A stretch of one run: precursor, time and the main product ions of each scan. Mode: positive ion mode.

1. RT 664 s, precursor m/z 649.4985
293.2130=21  295.2245=23  321.2372=96  322.2405=26  323.2560=69  327.2524=52
349.2359=31  355.2854=58  475.3359=23  477.3539=46  478.3568=22  503.3710=39
505.3864=26  506.3806=21  531.4009=47  532.4031=18  533.4109=77  534.4243=25
646.4720=44  647.3584=95  647.4819=582  649.4976=999

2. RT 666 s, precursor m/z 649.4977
99.0813=26  155.1402=27  321.2388=205  322.2412=29  323.2545=62  327.2508=94
328.2560=25  339.2868=22  349.2338=28  475.3336=101  476.3369=22  477.3499=51
503.3695=40  531.3979=77  532.4074=30  533.4120=61  534.4196=22  646.4760=22
647.4826=999  649.4982=860

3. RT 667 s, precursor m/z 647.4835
141.1269=20  155.1426=51  293.2063=27  295.2184=19  321.2383=232  322.2421=65
323.2569=51  327.2504=155  328.2512=25  349.2375=22  355.2810=34  383.3161=20
475.3373=116  476.3401=27  477.3526=36  509.4195=31  531.4002=136  532.4066=36
533.4098=51  559.4305=27  645.4735=44  647.4826=999

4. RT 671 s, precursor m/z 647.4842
124.0858=26  293.2063=123  294.2077=31  295.2133=20  321.2382=102  327.2527=41
355.2813=71  377.2642=25  447.3052=47  448.3183=20  467.4042=22  475.3455=49
476.3474=24  503.3687=55  533.4200=29  537.4560=28  539.4789=26  559.4301=90
560.4356=30  561.4464=22  645.4648=45  647.4831=999

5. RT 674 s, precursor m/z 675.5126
137.1351=41  184.0714=209  319.2226=124  320.2327=42  321.2390=84  355.2846=115
475.3333=41  501.3540=50  529.3878=40  531.3982=64  549.4094=53  587.4512=37
673.4971=576  675.5137=999

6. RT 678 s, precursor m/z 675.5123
124.0861=47  184.0719=121  319.2195=47  321.2371=103  355.2740=42  377.2620=56
531.4036=58  673.4973=713  675.5103=999

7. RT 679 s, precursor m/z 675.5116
184.0716=146  293.2125=43  319.2191=83  321.2336=102  355.2893=46  377.2672=49
565.4716=55  585.4521=45  587.4567=71  673.4980=687  675.5152=999

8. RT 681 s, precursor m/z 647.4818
243.1588=47  293.2114=79  355.2808=49  365.2263=82  419.2769=63  465.3869=67
487.3696=51  576.4299=62  647.4827=999

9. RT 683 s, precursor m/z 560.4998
264.2630=23  560.4973=999

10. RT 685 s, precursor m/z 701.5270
291.1889=46  535.4334=202  536.4274=81  699.5137=446  701.5289=999

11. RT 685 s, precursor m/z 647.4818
155.0657=77  155.1422=63  265.1764=59  271.1875=38  272.1912=33  365.2290=113
366.2332=46  381.3010=38  475.3406=40  476.3363=32  493.4239=183  494.4310=112
515.4077=205  516.4114=32  561.4406=42  647.4827=999

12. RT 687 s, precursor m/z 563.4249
180.1751=62  250.2497=111  252.2664=98  262.2507=882  263.2565=195  264.2669=494
265.2693=74  271.1882=79  280.2629=198  282.2782=360  283.2810=66  299.2197=76
299.2967=76  310.3090=274  397.3262=56  425.3648=113  453.3904=98  560.5112=164
561.3967=57  561.4474=120  561.5201=64  563.4257=999

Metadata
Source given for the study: food metagenome
Instrument: maXis
Material: goat cheese
Method: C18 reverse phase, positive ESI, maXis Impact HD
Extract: ethanol-water (19:1)
Study: GFOP - Food - Italy - Italy plate2
